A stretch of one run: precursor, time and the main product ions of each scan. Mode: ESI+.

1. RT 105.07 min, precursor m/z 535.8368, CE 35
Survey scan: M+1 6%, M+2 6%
ions <- data.frame(moz = c(314.2245, 424.1852, 488.6748, 489.7611, 495.0493, 499.4943, 503.0424, 508.9347, 510.6154, 518.0960, 519.2003, 521.7087, 522.5233, 527.4600, 532.8983),
  y = c(11, 38, 13, 18, 24, 38, 45, 61, 11, 38, 78, 58, 88, 100, 20))

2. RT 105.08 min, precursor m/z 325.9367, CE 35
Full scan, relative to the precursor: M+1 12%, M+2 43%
ions <- data.frame(moz = c(173.1623, 268.2197, 269.2299, 270.2353, 278.9901, 284.8156, 304.9930, 305.7054, 310.6868, 311.8781, 314.1382),
  y = c(5, 19, 100, 5, 2, 41, 22, 3, 13, 3, 5))

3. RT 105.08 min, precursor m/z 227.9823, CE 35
ions <- data.frame(moz = c(186.8512, 207.3931),
  y = c(100, 6))

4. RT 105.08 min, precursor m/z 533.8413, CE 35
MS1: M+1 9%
ions <- data.frame(moz = c(262.7439, 334.1923, 427.7175, 456.2610, 459.9686, 471.9826, 475.4792, 482.4133, 497.1217, 497.9982, 505.4739, 506.1487, 507.9281, 512.8992, 516.2010, 519.7903, 521.6579, 524.7684),
  y = c(9, 9, 14, 9, 27, 17, 15, 38, 58, 31, 57, 28, 27, 96, 11, 53, 24, 100))

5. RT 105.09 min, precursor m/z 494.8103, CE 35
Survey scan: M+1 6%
ions <- data.frame(moz = c(453.8349, 471.2272),
  y = c(100, 7))

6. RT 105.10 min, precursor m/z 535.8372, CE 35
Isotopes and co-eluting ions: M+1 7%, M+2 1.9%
ions <- data.frame(moz = c(378.1456, 424.1464, 446.0942, 474.7446, 490.5150, 492.7104, 499.4493, 504.0639, 507.5933, 508.7952, 513.3147, 514.7770, 520.5644, 521.9584, 523.1167, 524.3318, 525.0817, 526.2996),
  y = c(21, 29, 28, 13, 76, 87, 25, 20, 100, 56, 74, 37, 47, 68, 52, 50, 23, 27))

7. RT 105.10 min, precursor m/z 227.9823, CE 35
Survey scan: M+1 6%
ions <- data.frame(moz = c(186.8611, 207.3468),
  y = c(100, 9))

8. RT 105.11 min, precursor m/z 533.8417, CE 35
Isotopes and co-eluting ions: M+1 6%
ions <- data.frame(moz = c(205.0627, 238.0812, 356.2568, 427.7857, 428.8293, 443.7698, 459.9879, 488.0895, 489.3056, 497.3532, 504.2668, 505.2639, 506.0869, 506.7766, 511.8364, 520.8002, 524.3900, 526.4953),
  y = c(46, 22, 14, 31, 32, 30, 21, 33, 15, 46, 80, 44, 100, 54, 46, 30, 97, 52))

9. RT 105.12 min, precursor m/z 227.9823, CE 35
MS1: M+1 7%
ions <- data.frame(moz = c(186.9542, 207.4613, 216.1287),
  y = c(100, 5, 2))

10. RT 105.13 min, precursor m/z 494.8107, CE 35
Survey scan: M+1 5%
ions <- data.frame(moz = c(453.8154, 470.9528, 471.6616),
  y = c(100, 3, 5))

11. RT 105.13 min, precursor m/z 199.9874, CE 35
ions <- data.frame(moz = c(158.9375, 176.8500),
  y = c(100, 2))

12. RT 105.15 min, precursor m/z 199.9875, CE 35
ions <- data.frame(moz = c(158.8283),
  y = c(100))

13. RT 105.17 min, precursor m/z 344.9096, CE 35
ions <- data.frame(moz = c(171.7980, 216.9637, 262.8232, 266.0447, 275.2958, 283.0521, 299.0313, 300.7387, 301.8154, 303.7769, 317.2071, 321.7915, 324.1734, 324.9203, 331.3751, 333.0335, 333.7581, 339.9702),
  y = c(5, 5, 7, 4, 5, 7, 9, 31, 10, 55, 3, 10, 100, 82, 20, 10, 8, 9))

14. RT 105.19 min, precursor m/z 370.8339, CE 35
ions <- data.frame(moz = c(329.7880, 347.7208),
  y = c(100, 21))

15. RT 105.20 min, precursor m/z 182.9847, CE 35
ions <- data.frame(moz = c(141.8277),
  y = c(100))

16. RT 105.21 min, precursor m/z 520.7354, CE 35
ions <- data.frame(moz = c(414.7474, 417.0593, 430.4329, 433.2421, 445.1959, 471.8876, 474.7199, 477.1369, 477.8357, 479.7734, 484.1746, 492.7296, 500.0789, 502.0880, 507.4902),
  y = c(2, 3, 9, 3, 3, 11, 3, 13, 2, 100, 19, 3, 34, 10, 29))

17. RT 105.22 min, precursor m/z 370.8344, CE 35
ions <- data.frame(moz = c(329.8145, 347.7603, 349.8488),
  y = c(100, 17, 3))

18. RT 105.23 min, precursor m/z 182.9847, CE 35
ions <- data.frame(moz = c(141.8475),
  y = c(100))

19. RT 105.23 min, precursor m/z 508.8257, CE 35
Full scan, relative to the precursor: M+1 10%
ions <- data.frame(moz = c(418.8132, 449.8529, 467.8438, 485.1914, 488.2529, 493.0233, 495.4278),
  y = c(4, 5, 100, 10, 14, 2, 6))

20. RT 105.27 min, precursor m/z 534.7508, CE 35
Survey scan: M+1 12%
ions <- data.frame(moz = c(375.9901, 398.7222, 415.8637, 430.1150, 447.9015, 466.1192, 477.0085, 490.9160, 491.9916, 492.8242, 493.8897, 496.6014, 506.7260, 507.7526, 510.7310, 516.4422, 521.3208, 522.5720),
  y = c(20, 7, 12, 8, 8, 13, 13, 55, 15, 18, 64, 15, 25, 27, 18, 100, 47, 41))

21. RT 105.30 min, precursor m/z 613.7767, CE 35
ions <- data.frame(moz = c(486.3651, 523.6469, 524.7662, 539.8822, 541.3654, 560.5469, 567.4857, 569.2790, 570.8941, 572.7429, 574.3817, 576.3358, 582.7609, 585.5966, 590.4699, 593.4989, 597.0232, 606.2574),
  y = c(5, 100, 18, 18, 6, 6, 5, 9, 6, 36, 8, 11, 11, 6, 26, 11, 6, 6))

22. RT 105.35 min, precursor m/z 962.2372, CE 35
ions <- data.frame(moz = c(280.3033, 715.0443, 771.4318, 783.5808, 853.0842, 857.5229, 863.5372, 866.1679, 871.3840, 872.3923, 874.4343, 875.7308, 882.5364, 887.6196, 888.3323, 902.5898, 914.3845, 944.3323),
  y = c(10, 16, 16, 17, 38, 7, 8, 16, 100, 48, 55, 15, 25, 15, 10, 23, 41, 18))

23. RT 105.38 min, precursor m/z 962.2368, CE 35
ions <- data.frame(moz = c(770.4617, 771.4148, 819.6696, 830.6456, 840.5325, 860.6597, 871.5871, 872.6683, 873.7253, 879.7165, 881.1577, 882.5444, 887.5867, 888.7333, 890.2342, 921.9111, 924.9410, 944.7004),
  y = c(44, 39, 27, 14, 30, 14, 65, 100, 29, 12, 44, 21, 69, 44, 24, 25, 27, 14))

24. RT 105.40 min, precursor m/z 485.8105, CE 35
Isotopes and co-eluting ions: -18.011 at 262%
ions <- data.frame(moz = c(363.7039, 370.1200, 380.7753, 384.1354, 385.7486, 395.0392, 406.0176, 442.2619, 444.3671, 453.3732, 455.8124, 464.9160, 466.5021, 467.8486, 472.1801, 474.2292, 476.8349, 481.1047),
  y = c(15, 21, 21, 14, 13, 7, 34, 33, 51, 15, 16, 55, 24, 69, 100, 15, 60, 12))

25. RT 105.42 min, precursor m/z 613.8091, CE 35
ions <- data.frame(moz = c(523.7258, 524.7587, 525.8483, 539.4185, 540.1069, 541.4630, 557.9730, 567.2303, 568.0778, 569.0779, 572.7700, 573.6174, 580.3547, 590.2508, 592.9440, 597.9707, 599.5879, 602.0328),
  y = c(100, 10, 13, 41, 14, 23, 8, 10, 14, 12, 20, 7, 17, 16, 10, 9, 13, 10))

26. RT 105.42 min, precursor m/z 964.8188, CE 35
ions <- data.frame(moz = c(665.7467, 734.0154, 830.6246, 878.8984, 884.5016),
  y = c(37, 51, 62, 100, 60))

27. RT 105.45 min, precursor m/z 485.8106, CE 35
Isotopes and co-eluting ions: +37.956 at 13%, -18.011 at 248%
ions <- data.frame(moz = c(356.9355, 398.0448, 414.7093, 423.8433, 437.8155, 440.4613, 441.8430, 442.9492, 444.4504, 446.5057, 451.8514, 461.3543, 464.9854, 465.7628, 467.6688, 468.3267, 472.2007, 477.0632),
  y = c(16, 20, 45, 17, 19, 67, 37, 17, 100, 27, 34, 27, 40, 22, 70, 39, 26, 65))

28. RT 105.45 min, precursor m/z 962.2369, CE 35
ions <- data.frame(moz = c(756.2715, 783.9583, 798.1790, 813.8099, 818.6174, 843.5216, 870.4764, 871.6738, 872.5337, 874.4092, 887.8068, 888.8170, 915.4014, 916.8745, 934.4012, 946.8022),
  y = c(17, 26, 51, 93, 75, 20, 22, 82, 9, 28, 56, 52, 100, 54, 23, 59))

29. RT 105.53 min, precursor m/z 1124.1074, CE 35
ions <- data.frame(moz = c(755.7725, 783.9896, 792.8220, 1033.3672, 1043.4937, 1048.7349),
  y = c(54, 40, 46, 26, 71, 100))

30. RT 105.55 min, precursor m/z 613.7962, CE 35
ions <- data.frame(moz = c(509.8570, 523.5413, 524.8107, 525.8799, 532.7103, 533.7775, 539.9810, 541.6474, 569.6940, 571.5322, 577.2714, 578.0447, 579.4497, 583.9553, 585.8141, 590.4489, 595.9925, 601.4966),
  y = c(21, 100, 15, 13, 16, 14, 25, 17, 17, 14, 18, 13, 12, 15, 21, 67, 26, 11))

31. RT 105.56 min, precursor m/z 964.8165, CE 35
ions <- data.frame(moz = c(685.8134, 759.8157, 762.1830, 763.4365, 804.7689, 877.4561, 884.2944, 897.8774, 911.4050, 916.1126, 919.0267, 920.5449, 924.1603, 935.9502, 946.5161, 948.7376),
  y = c(32, 11, 10, 11, 19, 18, 100, 27, 41, 10, 16, 8, 21, 18, 43, 5))

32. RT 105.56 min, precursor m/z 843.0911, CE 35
ions <- data.frame(moz = c(322.8526, 737.5965, 738.7963, 740.6743, 752.5266, 753.6313, 754.8376, 768.0373, 770.6735, 797.7057, 798.7099, 801.2597, 806.3983, 807.0942, 812.0466, 827.4982, 832.4920, 835.2475),
  y = c(16, 24, 14, 11, 100, 97, 48, 11, 16, 51, 36, 32, 85, 67, 42, 56, 18, 34))

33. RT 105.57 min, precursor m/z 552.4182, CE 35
ions <- data.frame(moz = c(422.7382, 446.7131, 461.6653, 464.1481, 464.9720, 477.8382, 494.4146, 506.8439, 507.9101, 508.7853, 509.8927, 510.7161, 517.9471, 524.0291, 528.9119, 532.3366, 540.3802, 544.5121),
  y = c(16, 10, 21, 31, 21, 56, 16, 15, 100, 40, 24, 14, 33, 14, 41, 14, 27, 16))

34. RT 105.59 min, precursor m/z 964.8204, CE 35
ions <- data.frame(moz = c(664.9485, 846.1855, 874.1332, 884.3883),
  y = c(24, 21, 9, 100))

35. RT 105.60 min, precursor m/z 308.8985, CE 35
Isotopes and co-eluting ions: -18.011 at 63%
ions <- data.frame(moz = c(252.1096, 262.9286, 266.9653, 267.8867, 288.0872, 290.8400, 299.7779, 303.3551),
  y = c(3, 5, 3, 3, 3, 100, 5, 3))

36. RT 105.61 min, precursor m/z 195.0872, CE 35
ions <- data.frame(moz = c(137.9901, 138.9674, 150.8291, 153.0183, 154.0306, 166.9379, 176.9319),
  y = c(100, 4, 5, 5, 3, 5, 36))

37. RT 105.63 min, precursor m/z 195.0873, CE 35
ions <- data.frame(moz = c(138.0283, 138.9524, 153.0674, 154.0229, 166.9617, 171.9939, 176.9545, 185.9177),
  y = c(100, 12, 7, 3, 9, 3, 40, 3))

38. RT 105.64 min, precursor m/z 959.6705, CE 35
ions <- data.frame(moz = c(390.3806, 865.6976, 869.5891, 918.4612),
  y = c(100, 6, 36, 11))

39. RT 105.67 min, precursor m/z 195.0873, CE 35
ions <- data.frame(moz = c(113.8552, 124.9805, 138.0051, 138.9170, 150.9354, 151.8400, 152.9802, 153.8080, 163.0450, 167.0425, 167.8563, 169.9993, 176.9634),
  y = c(2, 4, 100, 6, 3, 5, 9, 4, 3, 11, 3, 2, 41))

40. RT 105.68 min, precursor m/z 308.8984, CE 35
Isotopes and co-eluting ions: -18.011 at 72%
ions <- data.frame(moz = c(147.0461, 234.9176, 243.2793, 249.8625, 254.1919, 265.1826, 267.7969, 280.0733, 287.9410, 290.0018, 290.9679, 297.2297, 300.0881),
  y = c(2, 2, 3, 4, 3, 10, 8, 6, 3, 2, 100, 3, 3))

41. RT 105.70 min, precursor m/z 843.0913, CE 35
ions <- data.frame(moz = c(692.5491, 699.7321, 738.6187, 752.4136, 753.6683, 768.7850, 770.6185, 798.2525, 799.0173, 805.4448, 827.1243),
  y = c(23, 31, 75, 100, 46, 41, 29, 63, 27, 74, 34))

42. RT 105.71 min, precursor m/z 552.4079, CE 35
ions <- data.frame(moz = c(316.1567, 361.9268, 378.0632, 422.9860, 445.8181, 462.8821, 463.7567, 477.7110, 487.0914, 506.0735, 507.8884, 509.8887, 520.7217, 521.9152, 523.8215, 534.0012, 535.2536, 536.7381),
  y = c(37, 28, 33, 35, 62, 65, 34, 51, 35, 42, 47, 48, 45, 52, 100, 48, 39, 53))

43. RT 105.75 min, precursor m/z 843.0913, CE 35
ions <- data.frame(moz = c(572.4043, 617.0400, 667.6967, 743.5073, 752.2627, 755.3092, 767.8306, 768.9561, 783.5031, 797.4152, 802.5934, 819.0679),
  y = c(57, 55, 100, 53, 86, 29, 22, 30, 99, 80, 30, 93))

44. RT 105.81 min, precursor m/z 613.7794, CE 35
ions <- data.frame(moz = c(364.1069, 522.9260, 523.7442, 524.8876, 533.8798, 539.1053, 539.8666, 540.5034, 542.0310, 544.3827, 556.6158, 566.7791, 567.8138, 569.8774, 572.9081, 593.0724, 595.4134, 609.2158),
  y = c(29, 22, 90, 67, 8, 37, 41, 50, 40, 73, 12, 20, 63, 13, 34, 40, 43, 100))

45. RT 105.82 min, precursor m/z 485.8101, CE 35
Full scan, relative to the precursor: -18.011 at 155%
ions <- data.frame(moz = c(247.0403, 286.2471, 353.3447, 405.9255, 437.6975, 440.0370, 440.7522, 442.1455, 444.1450, 448.8788, 460.4944, 462.3989, 463.0754, 464.4990, 467.9357, 472.9308, 474.4172, 476.5164),
  y = c(19, 23, 20, 19, 21, 33, 27, 19, 48, 24, 28, 38, 48, 21, 100, 32, 29, 88))

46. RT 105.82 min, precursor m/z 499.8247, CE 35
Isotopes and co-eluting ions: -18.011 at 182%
ions <- data.frame(moz = c(370.9954, 394.8908, 404.0547, 409.8920, 410.8817, 415.2874, 419.8778, 437.3074, 441.0875, 442.0113, 454.6689, 455.8162, 459.0391, 469.8902, 473.0406, 476.9311, 481.7674, 490.7833),
  y = c(9, 11, 21, 29, 26, 17, 70, 10, 48, 61, 17, 13, 25, 13, 9, 36, 28, 100))

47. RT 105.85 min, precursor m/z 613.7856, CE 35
ions <- data.frame(moz = c(466.1631, 482.0204, 523.7801, 525.0490, 525.6873, 539.8276, 541.3790, 552.0184, 552.7927, 555.5988, 569.6035, 571.0883, 572.5756, 578.2529, 582.2312, 586.6894, 590.9428, 595.0625),
  y = c(34, 15, 83, 40, 28, 100, 26, 36, 16, 20, 24, 19, 72, 48, 34, 12, 99, 26))

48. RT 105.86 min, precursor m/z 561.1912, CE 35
ions <- data.frame(moz = c(454.9262, 466.3161, 473.7258, 474.8898, 478.0164, 483.9875, 487.9357, 502.9885, 515.1050, 516.7187, 517.8364, 520.6898, 523.8439, 532.6815, 538.1324, 539.9330, 542.6156, 551.9450),
  y = c(65, 64, 29, 26, 47, 91, 97, 15, 63, 29, 60, 51, 28, 85, 100, 14, 43, 23))

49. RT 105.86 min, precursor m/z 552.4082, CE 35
ions <- data.frame(moz = c(440.1011, 446.4664, 451.1392, 477.8497, 478.8088, 483.6773, 489.9315, 490.5583, 492.6570, 507.9888, 509.0123, 510.7293, 529.0349, 530.6547, 534.0439, 536.8855, 537.9772),
  y = c(23, 25, 38, 31, 34, 70, 35, 16, 16, 18, 22, 15, 70, 64, 100, 22, 93))

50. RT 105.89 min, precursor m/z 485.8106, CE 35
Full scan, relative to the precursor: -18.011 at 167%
ions <- data.frame(moz = c(186.9803, 367.8034, 405.7088, 426.9521, 434.2374, 444.8291, 449.3185, 462.5157, 464.3780, 465.1292, 467.9969, 477.1738),
  y = c(15, 10, 18, 20, 19, 99, 27, 27, 100, 10, 91, 52))

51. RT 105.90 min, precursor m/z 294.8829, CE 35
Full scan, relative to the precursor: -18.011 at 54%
ions <- data.frame(moz = c(95.0646, 185.1371, 221.0163, 223.9892, 253.9673, 273.8663, 276.8745, 279.0032),
  y = c(2, 3, 7, 4, 5, 5, 100, 2))

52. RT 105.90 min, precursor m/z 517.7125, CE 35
ions <- data.frame(moz = c(178.7863, 379.8975, 412.7278, 414.1697, 428.2589, 431.9918, 432.7782, 443.8866, 450.4235, 473.4588, 474.4515, 475.6829, 476.8502, 488.8088, 489.8028, 490.7420, 502.1362, 502.7710),
  y = c(11, 61, 29, 27, 12, 13, 12, 32, 23, 50, 79, 66, 43, 32, 20, 34, 100, 14))

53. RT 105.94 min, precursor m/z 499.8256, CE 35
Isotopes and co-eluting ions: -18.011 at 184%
ions <- data.frame(moz = c(228.9253, 246.0623, 366.6807, 409.2479, 413.0564, 414.1415, 420.7137, 428.9887, 438.1591, 441.1933, 453.9065, 459.1060, 465.4122, 476.7885, 479.7496, 482.0101, 485.2464, 494.2799),
  y = c(11, 13, 12, 70, 16, 14, 58, 16, 41, 21, 21, 13, 38, 28, 66, 28, 100, 14))

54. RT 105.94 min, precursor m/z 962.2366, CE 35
ions <- data.frame(moz = c(721.8758, 841.4819, 871.4336, 872.5897, 889.4123, 917.4105, 920.0390, 936.9721, 938.3104),
  y = c(13, 91, 25, 41, 96, 85, 93, 100, 30))

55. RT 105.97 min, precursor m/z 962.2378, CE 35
ions <- data.frame(moz = c(507.7192, 740.1660, 771.3646, 853.4648, 871.5637, 872.4260, 882.8525, 887.4911, 888.3105, 902.4120, 912.5493),
  y = c(16, 83, 31, 19, 31, 18, 28, 18, 72, 52, 100))

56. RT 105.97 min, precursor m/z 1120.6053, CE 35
ions <- data.frame(moz = c(457.5887, 639.5228, 756.8152, 984.5367),
  y = c(47, 22, 43, 100))

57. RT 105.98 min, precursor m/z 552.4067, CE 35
ions <- data.frame(moz = c(359.9550, 361.9712, 448.9197, 476.7650, 477.5524, 478.8160, 496.6927, 508.1360, 508.8801, 510.6183, 524.9116, 537.8836),
  y = c(29, 18, 6, 7, 14, 100, 37, 24, 32, 7, 36, 59))

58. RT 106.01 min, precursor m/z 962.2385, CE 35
ions <- data.frame(moz = c(582.2004, 754.9664, 770.7549, 801.5137, 828.8820, 857.4690, 871.5971, 872.6703, 880.0940, 887.5613, 888.3116, 894.9759, 898.6398, 901.8559),
  y = c(10, 30, 17, 36, 12, 14, 38, 29, 47, 22, 68, 100, 20, 25))

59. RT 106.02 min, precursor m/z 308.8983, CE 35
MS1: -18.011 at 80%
ions <- data.frame(moz = c(221.1403, 237.8048, 250.1740, 251.9423, 262.9620, 264.9581, 268.0879, 277.1526, 278.8948, 288.9785, 290.9414, 299.3409, 300.3046),
  y = c(4, 3, 3, 4, 7, 9, 6, 4, 5, 3, 100, 8, 2))

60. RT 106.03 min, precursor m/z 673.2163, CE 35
ions <- data.frame(moz = c(426.7639, 496.4406, 600.5887, 601.3453, 602.1640, 603.2955, 612.8806, 626.6807, 627.7896, 628.8424, 630.7386, 631.9976, 633.4156, 637.5854, 643.8472, 644.6447, 664.5282, 665.3417),
  y = c(18, 31, 47, 23, 19, 17, 100, 95, 25, 17, 24, 65, 20, 52, 44, 17, 15, 21))

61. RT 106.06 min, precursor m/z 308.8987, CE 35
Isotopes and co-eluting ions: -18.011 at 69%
ions <- data.frame(moz = c(180.0020, 221.1604, 225.0120, 226.9485, 256.1612, 264.0645, 265.0739, 267.8235, 278.8549, 287.6815, 290.8602, 298.9934),
  y = c(2, 3, 2, 2, 6, 3, 5, 3, 3, 11, 100, 5))

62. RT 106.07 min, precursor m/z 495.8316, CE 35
ions <- data.frame(moz = c(333.7340, 347.1966, 378.0123, 391.0574, 392.0426, 405.9994, 407.0866, 422.0933, 422.9677, 436.8191, 450.9910, 452.0857, 453.8008, 454.8113, 461.5420, 477.7095, 479.9550, 486.3906),
  y = c(7, 6, 13, 5, 53, 100, 15, 5, 6, 79, 27, 25, 5, 10, 8, 7, 7, 6))

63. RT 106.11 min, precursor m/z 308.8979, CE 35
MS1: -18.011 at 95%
ions <- data.frame(moz = c(164.8087, 248.7483, 250.1071, 252.1468, 257.1064, 262.9515, 264.9337, 266.0506, 267.2895, 276.1464, 277.0352, 279.1198, 285.9698, 287.8949, 290.9306, 295.3671, 300.3664),
  y = c(3, 4, 9, 5, 2, 16, 6, 5, 7, 3, 2, 3, 3, 7, 100, 4, 19))

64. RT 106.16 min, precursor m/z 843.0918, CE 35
ions <- data.frame(moz = c(408.4447, 642.5580, 652.9417, 711.7039, 752.6573, 753.5012, 754.1218, 755.0281, 761.4768, 770.1562, 771.0096, 783.5651, 785.7132, 792.0895, 796.8137, 798.5511, 803.6207),
  y = c(16, 18, 55, 8, 67, 20, 12, 49, 59, 29, 18, 37, 19, 11, 13, 22, 100))

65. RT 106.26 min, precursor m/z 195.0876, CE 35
ions <- data.frame(moz = c(136.9113, 138.0730, 139.0233, 150.9320, 153.1133, 153.9359, 167.0365, 168.2157, 176.8748),
  y = c(4, 100, 8, 18, 8, 3, 14, 3, 22))

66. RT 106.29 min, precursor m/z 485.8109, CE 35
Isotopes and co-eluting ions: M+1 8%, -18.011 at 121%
ions <- data.frame(moz = c(290.9971, 310.3497, 395.1512, 402.0192, 406.0376, 411.1664, 423.4728, 427.0189, 428.6903, 438.8975, 456.3434, 457.8055, 459.9328, 465.8453, 467.8083, 470.8648, 472.5705, 477.5693),
  y = c(13, 12, 40, 9, 27, 30, 14, 43, 14, 27, 18, 78, 13, 52, 100, 15, 18, 31))

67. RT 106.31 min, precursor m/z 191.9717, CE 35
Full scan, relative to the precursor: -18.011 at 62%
ions <- data.frame(moz = c(149.1424, 149.8967, 163.9805, 173.8405, 177.0345),
  y = c(7, 7, 7, 100, 10))

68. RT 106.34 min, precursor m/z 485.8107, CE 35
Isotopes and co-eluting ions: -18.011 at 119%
ions <- data.frame(moz = c(393.8160, 396.1615, 405.8563, 423.7578, 425.1804, 428.0647, 441.0545, 441.8997, 442.7794, 444.0753, 448.8351, 462.6872, 466.0160, 468.0178, 469.0565, 470.5035, 472.7347, 477.0916),
  y = c(33, 19, 51, 18, 26, 18, 39, 52, 35, 31, 34, 23, 52, 100, 22, 27, 38, 39))

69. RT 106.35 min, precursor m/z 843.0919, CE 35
ions <- data.frame(moz = c(642.9485, 752.5881, 768.6199, 786.4147, 798.2358, 799.9836, 814.0389),
  y = c(12, 17, 92, 75, 55, 100, 27))

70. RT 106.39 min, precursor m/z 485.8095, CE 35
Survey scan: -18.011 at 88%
ions <- data.frame(moz = c(291.8685, 319.2986, 342.9905, 405.8226, 417.6795, 425.9368, 440.1887, 442.2964, 444.0060, 445.4822, 459.1907, 462.8765, 465.8217, 467.9160, 469.0272),
  y = c(52, 14, 11, 13, 29, 47, 23, 15, 40, 71, 44, 100, 18, 67, 21))

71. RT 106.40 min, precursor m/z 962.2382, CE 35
ions <- data.frame(moz = c(616.5749, 756.8731, 871.4621, 872.7546, 887.6772, 889.2606, 910.4127, 915.5948),
  y = c(20, 26, 78, 83, 47, 100, 81, 23))

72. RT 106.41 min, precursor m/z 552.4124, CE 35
ions <- data.frame(moz = c(175.9179, 336.0361, 377.7728, 406.0424, 445.6743, 448.8055, 450.7327, 465.0256, 472.9673, 477.8415, 478.7534, 491.8350, 507.8506, 508.5562, 509.9254, 526.8989, 533.8101),
  y = c(5, 16, 17, 22, 16, 14, 13, 12, 30, 44, 34, 16, 100, 12, 13, 8, 29))

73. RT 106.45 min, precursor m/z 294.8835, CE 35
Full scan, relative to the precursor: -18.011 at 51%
ions <- data.frame(moz = c(198.1976, 222.9130, 223.8447, 250.9985, 266.9413, 277.0807, 285.7688),
  y = c(4, 5, 6, 51, 33, 100, 60))

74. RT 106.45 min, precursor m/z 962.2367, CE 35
ions <- data.frame(moz = c(305.8766, 419.2989, 770.7554, 815.7308, 855.3845, 887.5490, 924.9004),
  y = c(21, 8, 71, 20, 17, 12, 100))

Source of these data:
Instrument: LTQ-FT (Thermo Fisher Scientific)
Run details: blank injection
Study: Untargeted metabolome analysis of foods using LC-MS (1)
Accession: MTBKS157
